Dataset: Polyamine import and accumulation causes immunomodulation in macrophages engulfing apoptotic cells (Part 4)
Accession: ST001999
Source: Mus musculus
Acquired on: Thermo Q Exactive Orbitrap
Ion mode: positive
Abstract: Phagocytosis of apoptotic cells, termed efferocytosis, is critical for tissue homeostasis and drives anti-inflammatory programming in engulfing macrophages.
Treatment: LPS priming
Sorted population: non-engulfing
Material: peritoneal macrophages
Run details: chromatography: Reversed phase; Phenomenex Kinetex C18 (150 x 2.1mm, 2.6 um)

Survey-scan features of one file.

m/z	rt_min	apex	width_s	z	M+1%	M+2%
190.993	4.09	3.9e5	19	-	-	-
102.038	4.09	2.0e5	3	-	-	-
97.040	4.09	1.9e5	3	-	-	-
79.022	4.09	1.6e5	2	-	-	-
354.931	4.09	1.4e5	3	-	-	-
147.970	4.10	9.9e5	12	-	-	-
296.859	4.10	3.1e5	12	-	-	-
199.997	4.10	2.2e5	1	-	-	-
146.973	4.10	1.7e5	2	-	-	-
109.026	4.10	1.5e5	3	-	-	-
164.979	4.10	3.3e5	22	-	-	-
170.980	4.10	3.1e5	13	-	-	-
245.993	4.10	3.0e5	8	-	-	-
176.010	4.10	2.3e5	14	-	-	-
316.914	4.10	2.1e5	11	-	-	-
489.967	4.10	1.9e5	15	-	-	-
168.985	4.10	1.6e5	9	-	-	-
213.147	4.10	1.4e5	3	-	-	-
294.862	4.11	7.9e5	16	-	-	-
156.976	4.11	4.9e5	12	-	-	-
143.039	4.11	4.6e5	31	-	-	-
243.996	4.11	3.6e5	8	-	-	-
275.888	4.11	2.2e5	15	-	-	-
102.067	4.11	2.0e5	8	-	-	-
101.035	4.11	1.9e5	7	-	-	-
242.998	4.11	6.9e5	16	-	-	-
175.012	4.11	5.2e5	15	-	-	-
201.983	4.11	2.9e5	9	-	-	-
89.003	4.11	1.7e5	6	-	-	-
173.988	4.12	3.4e5	13	-	-	-
158.993	4.12	1.9e5	7	-	-	-
141.952	4.12	1.8e5	3	-	-	-
306.891	4.12	1.5e5	4	-	-	-
186.992	4.12	1.3e5	2	-	-	-
117.935	4.12	2.8e5	23	-	-	-
297.916	4.12	1.6e5	8	-	-	-
135.992	4.12	1.6e5	4	-	-	-
154.984	4.13	9.1e5	12	-	-	-
112.520	4.13	6.2e5	5	-	-	-
170.469	4.13	3.7e5	7	-	-	-
214.003	4.13	2.2e5	19	-	-	-
167.486	4.13	2.1e5	9	-	-	-
136.530	4.13	2.0e5	5	-	-	-
217.953	4.13	1.9e5	8	-	-	-
277.859	4.13	1.4e5	2	-	-	-
238.927	4.13	1.4e5	5	-	-	-
293.854	4.13	1.3e5	5	-	-	-
299.912	4.13	1.0e6	12	-	-	-
111.985	4.13	1.0e6	22	-	-	-
167.982	4.13	6.0e5	15	-	-	-
232.998	4.13	5.6e5	13	-	-	-
225.986	4.13	4.3e5	10	-	-	-
300.920	4.13	4.2e5	22	-	-	-
258.885	4.13	4.1e5	10	-	-	-
189.959	4.13	3.8e5	14	-	-	-
228.986	4.13	3.5e5	12	-	-	-
210.488	4.13	3.4e5	8	-	-	-
118.065	4.13	2.8e5	17	-	-	-
94.504	4.13	1.9e5	4	-	-	-
288.918	4.13	1.9e5	20	-	-	-
159.083	4.13	1.7e5	4	-	-	-
143.011	4.13	1.7e5	8	-	-	-
424.948	4.13	1.6e5	12	-	-	-
172.993	4.13	1.6e5	3	-	-	-
290.912	4.13	1.5e5	4	-	-	-
141.139	4.13	1.3e5	3	-	-	-
302.895	4.14	2.9e5	17	-	-	-
170.977	4.14	1.4e5	8	-	-	-
332.922	4.14	1.3e5	9	-	-	-
154.985	4.15	1.1e6	2	-	-	-
197.000	4.15	3.7e5	13	-	-	-
220.935	4.15	3.2e5	13	-	-	-
187.959	4.15	2.7e5	13	-	-	-
168.993	4.15	2.2e5	10	-	-	-
138.980	4.15	1.9e5	4	-	-	-
449.812	4.15	1.7e5	14	-	-	-
139.999	4.15	1.7e5	2	-	-	-
144.102	4.15	1.2e5	3	-	-	-
191.956	4.15	1.2e5	2	-	-	-
276.896	4.15	1.3e6	22	-	-	-
217.998	4.15	9.3e5	14	-	-	-
303.883	4.15	6.2e5	7	-	-	-
159.962	4.15	3.8e5	28	-	-	-
277.964	4.15	2.8e5	14	-	-	-
146.973	4.15	1.6e5	3	-	-	-
115.964	4.16	9.0e5	3	-	-	-
163.990	4.16	1.4e5	2	-	-	-
67.996	4.17	1.3e5	3	-	-	-
110.037	4.17	1.4e5	4	-	-	-
81.521	4.18	1.5e6	3	-	-	-
349.017	4.18	9.8e5	17	-	-	-
404.815	4.18	5.9e5	15	1	27	-
159.965	4.18	4.4e5	14	-	-	-
126.955	4.18	2.2e5	8	-	-	-
102.038	4.18	1.4e5	2	-	-	-
108.056	4.18	1.2e5	4	-	-	-
253.026	4.18	9.9e4	3	-	-	-
204.966	4.18	6.4e5	26	-	-	-
184.961	4.18	3.5e5	21	-	-	-
297.029	4.18	1.6e5	5	-	-	-
163.984	4.18	1.2e5	2	-	-	-
195.122	4.19	1.3e5	5	-	-	-
184.485	4.20	2.1e5	12	-	-	-
213.147	4.20	1.4e5	2	-	-	-
99.044	4.20	1.3e5	2	-	-	-
155.003	4.20	1.2e5	4	-	-	-
172.152	4.20	1.2e5	3	-	-	-
130.966	4.20	1.5e6	37	-	-	-
115.964	4.20	1.1e6	2	-	-	-
351.012	4.20	4.6e5	12	-	-	-
251.023	4.20	4.1e5	18	-	-	-
113.960	4.20	3.0e5	6	-	-	-
127.967	4.20	2.5e5	18	-	-	-
108.015	4.20	2.0e5	4	-	-	-
130.050	4.20	1.5e5	4	-	-	-
156.966	4.21	1.0e6	25	-	-	-
190.003	4.21	2.7e5	13	-	-	-
185.492	4.21	1.4e5	3	-	-	-
110.032	4.21	1.3e5	4	-	-	-
306.891	4.21	1.2e5	3	-	-	-
98.097	4.21	1.2e5	4	-	-	-
110.008	4.21	1.6e5	5	-	-	-
331.914	4.21	1.3e5	6	-	-	-
171.034	4.21	1.2e5	3	-	-	-
176.952	4.22	1.5e5	15	-	-	-
142.122	4.22	1.2e5	3	-	-	-
212.985	4.22	1.2e5	2	-	-	-
272.901	4.22	1.2e5	7	-	-	-
224.995	4.22	2.7e5	25	-	-	-
90.507	4.23	1.1e6	11	-	-	-
277.023	4.23	2.6e5	18	-	-	-
67.996	4.23	1.6e5	4	-	-	-
125.972	4.23	1.3e5	2	-	-	-
417.845	4.23	9.5e4	3	-	-	-
122.071	4.24	1.7e5	13	-	-	-
154.985	4.24	7.9e5	4	-	-	-
160.965	4.24	1.7e5	21	-	-	-
124.039	4.24	1.4e5	11	-	-	-
238.927	4.24	1.1e5	3	-	-	-
117.028	4.25	6.6e5	11	-	-	-
141.952	4.25	1.5e5	5	-	-	-
186.992	4.25	1.2e5	6	-	-	-
172.152	4.25	1.1e5	10	-	-	-
145.061	4.25	1.1e5	3	-	-	-
82.023	4.25	1.1e5	3	-	-	-
89.505	4.26	7.0e5	2	-	-	-
147.530	4.26	1.0e5	4	-	-	-
170.985	4.26	1.5e6	34	-	-	-
237.992	4.26	5.9e5	24	-	-	-
190.966	4.26	3.6e5	18	-	-	-
236.938	4.26	2.7e5	33	-	-	-
274.901	4.26	2.1e5	17	-	-	-
201.999	4.26	1.9e5	14	-	-	-
158.540	4.26	1.8e5	16	-	-	-
138.067	4.26	1.5e5	5	-	-	-
154.486	4.26	1.3e5	5	-	-	-
383.921	4.26	1.1e5	8	-	-	-
112.967	4.27	1.0e6	40	-	-	-
271.916	4.27	6.7e5	37	-	-	-
107.518	4.27	5.5e5	17	-	-	-
113.960	4.27	3.8e5	17	-	-	-
116.018	4.27	2.2e5	16	-	-	-
77.002	4.27	1.8e5	7	-	-	-
277.859	4.27	1.7e5	14	-	-	-
225.007	4.27	1.4e5	8	-	-	-
158.954	4.27	1.3e5	3	-	-	-
106.012	4.27	1.1e5	15	-	-	-
213.946	4.27	1.5e5	6	-	-	-
110.017	4.28	1.3e6	6	-	-	-
72.938	4.28	8.2e5	26	-	-	-
113.007	4.28	3.8e5	23	-	-	-
173.000	4.28	3.0e5	23	-	-	-
169.990	4.28	3.0e5	24	-	-	-
99.514	4.28	2.4e5	13	-	-	-
259.893	4.28	2.0e5	17	-	-	-
333.929	4.28	1.9e5	9	-	-	-
286.891	4.28	1.9e5	6	-	-	-
267.042	4.28	1.6e5	23	-	-	-
206.938	4.28	1.3e5	3	-	-	-
115.964	4.29	1.5e6	5	-	-	-
99.013	4.29	1.2e6	26	1	11	-
138.480	4.29	6.3e5	24	-	-	-
142.959	4.29	4.7e5	27	-	-	-
316.890	4.29	1.4e5	14	-	-	-
168.989	4.29	1.2e5	17	-	-	-
248.901	4.29	1.2e5	3	-	-	-
94.546	4.29	1.0e5	3	-	-	-
142.967	4.29	1.5e5	36	-	-	-
123.049	4.29	1.2e5	4	-	-	-
105.017	4.30	1.4e5	18	-	-	-
215.983	4.30	1.4e5	4	-	-	-
114.964	4.30	9.9e5	29	-	-	-
174.976	4.30	2.2e5	24	-	-	-
202.975	4.30	1.7e5	23	-	-	-
104.512	4.30	1.1e5	4	-	-	-
139.963	4.31	1.2e6	33	-	-	-
99.011	4.31	6.6e5	20	-	-	-
191.971	4.31	4.3e5	33	-	-	-
256.002	4.31	3.2e5	26	-	-	-
285.893	4.31	3.0e5	16	-	-	-
